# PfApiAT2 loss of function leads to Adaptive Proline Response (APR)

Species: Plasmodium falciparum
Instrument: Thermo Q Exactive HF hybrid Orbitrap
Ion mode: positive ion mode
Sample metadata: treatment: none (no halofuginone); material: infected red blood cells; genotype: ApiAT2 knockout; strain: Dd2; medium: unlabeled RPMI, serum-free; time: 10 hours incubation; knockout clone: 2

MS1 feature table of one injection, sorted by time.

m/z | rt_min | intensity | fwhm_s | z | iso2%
141.000 | 0.38 | 3.3e6 | 1 | 1 | 2
145.169 | 0.38 | 1.6e6 | 2 | 1 | -
212.074 | 0.38 | 1.2e6 | 1 | 1 | 10
236.071 | 0.38 | 7.9e5 | 1 | 1 | -
210.058 | 0.38 | 4.9e5 | 1 | 1 | -
117.066 | 0.38 | 4.1e5 | 2 | - | -
116.082 | 0.38 | 2.9e5 | 2 | - | -
170.026 | 0.38 | 2.8e5 | 1 | - | -
124.087 | 0.38 | 2.1e6 | 1 | - | -
163.133 | 0.38 | 1.5e6 | 10 | 1 | -
118.065 | 0.38 | 1.3e6 | 1 | - | -
130.159 | 0.38 | 1.0e6 | 2 | - | -
100.112 | 0.38 | 9.6e5 | 2 | - | -
101.071 | 0.38 | 8.6e5 | 2 | - | -
103.131 | 0.38 | 7.4e5 | 3 | - | -
284.330 | 0.38 | 5.9e5 | 2 | 1 | -
107.967 | 0.38 | 5.1e5 | 2 | - | -
73.076 | 0.38 | 4.3e5 | 3 | 1 | -
100.051 | 0.38 | 3.7e5 | 2 | - | -
117.139 | 0.38 | 3.3e5 | 4 | - | -
111.092 | 0.38 | 3.1e5 | 4 | - | -
75.055 | 0.38 | 3.1e5 | 3 | - | -
86.096 | 0.38 | 2.8e5 | 2 | - | -
98.071 | 0.38 | 2.7e5 | 2 | - | -
760.583 | 0.39 | 4.5e5 | 2 | 1 | 12
133.982 | 0.39 | 3.1e5 | 4 | - | -
124.087 | 0.42 | 3.3e6 | 2 | - | -
144.982 | 0.43 | 3.5e5 | 26 | - | -
760.583 | 0.47 | 5.7e5 | 2 | 1 | -
130.159 | 0.47 | 6.9e5 | 2 | 1 | -
114.092 | 0.48 | 3.3e5 | 14 | - | -
158.027 | 0.48 | 3.4e6 | 1 | - | -
118.065 | 0.49 | 6.5e5 | 7 | - | -
324.076 | 0.50 | 3.0e5 | 25 | - | -
104.107 | 0.51 | 5.5e5 | 2 | - | -
158.027 | 0.54 | 3.4e6 | 2 | - | -
130.159 | 0.54 | 6.4e5 | 2 | - | -
104.107 | 0.54 | 4.2e5 | 3 | - | -
118.065 | 0.57 | 5.5e5 | 2 | - | -
130.159 | 0.58 | 6.4e5 | 6 | - | -
158.027 | 0.61 | 3.3e6 | 4 | - | -
158.027 | 0.63 | 3.4e6 | 4 | - | -
118.065 | 0.64 | 5.9e5 | 2 | - | -
163.133 | 0.66 | 1.2e6 | 3 | - | -
296.045 | 0.66 | 9.6e5 | 35 | - | -
163.133 | 0.67 | 1.2e6 | 3 | - | -
118.065 | 0.67 | 5.9e5 | 4 | - | -
158.027 | 0.70 | 3.2e6 | 2 | - | -
158.027 | 0.73 | 3.2e6 | 2 | - | -
114.092 | 0.73 | 3.6e5 | 13 | - | -
158.027 | 0.76 | 3.3e6 | 3 | - | -
118.065 | 0.77 | 5.8e5 | 4 | - | -
130.159 | 0.80 | 6.0e5 | 1 | - | -
130.159 | 0.84 | 6.1e5 | 3 | - | -
118.065 | 0.87 | 5.9e5 | 12 | - | -
114.092 | 0.87 | 3.7e5 | 6 | - | -
144.982 | 0.87 | 4.1e5 | 11 | - | -
272.969 | 0.90 | 2.9e5 | 37 | - | -
163.133 | 0.93 | 1.4e6 | 20 | - | -
130.159 | 0.93 | 6.8e5 | 6 | - | -
250.987 | 0.95 | 8.7e5 | 33 | - | -
265.003 | 0.95 | 3.1e5 | 33 | - | -
125.090 | 0.98 | 3.3e5 | 37 | - | -
123.081 | 0.98 | 2.8e5 | 10 | - | -
75.100 | 1.03 | 3.2e5 | 2 | - | -
125.090 | 1.03 | 3.3e5 | 11 | - | -
185.115 | 1.04 | 3.5e5 | 3 | - | -
114.092 | 1.04 | 3.7e5 | 8 | - | -
114.092 | 1.06 | 3.5e5 | 3 | - | -
75.100 | 1.06 | 2.9e5 | 12 | - | -
223.988 | 1.07 | 3.9e5 | 69 | - | -
130.159 | 1.09 | 6.4e5 | 5 | - | -
118.065 | 1.09 | 5.9e5 | 11 | - | -
130.159 | 1.10 | 6.1e5 | 1 | - | -
114.092 | 1.12 | 3.5e5 | 1 | - | -
130.159 | 1.16 | 5.2e5 | 1 | - | -
369.351 | 1.18 | 3.4e5 | 6 | - | -
215.978 | 1.18 | 3.1e5 | 8 | - | -
130.159 | 1.18 | 5.0e5 | 1 | - | -
102.128 | 1.19 | 6.5e5 | 6 | - | -
275.258 | 1.20 | 3.0e5 | 6 | 1 | -
118.065 | 1.21 | 5.7e5 | 3 | - | -
130.159 | 1.21 | 5.5e5 | 1 | - | -
196.170 | 1.24 | 1.8e6 | 85 | 1 | -
163.133 | 1.24 | 1.4e6 | 12 | - | -
130.159 | 1.24 | 5.5e5 | 2 | - | -
114.092 | 1.24 | 3.7e5 | 11 | - | -
364.341 | 1.25 | 7.3e5 | 5 | - | -
107.070 | 1.25 | 3.3e5 | 64 | - | -
144.982 | 1.25 | 3.8e5 | 30 | - | -
336.310 | 1.26 | 4.0e5 | 6 | - | -
319.284 | 1.27 | 3.6e5 | 6 | 1 | -
158.154 | 1.28 | 3.2e5 | 55 | - | -
100.076 | 1.32 | 4.2e5 | 56 | - | -
164.092 | 1.32 | 2.7e5 | 55 | - | -
118.065 | 1.33 | 6.2e5 | 12 | - | -
114.092 | 1.33 | 3.6e5 | 4 | - | -
163.133 | 1.34 | 1.5e6 | 6 | - | -
187.225 | 1.34 | 8.4e5 | 75 | - | -
130.159 | 1.34 | 6.2e5 | 7 | - | -
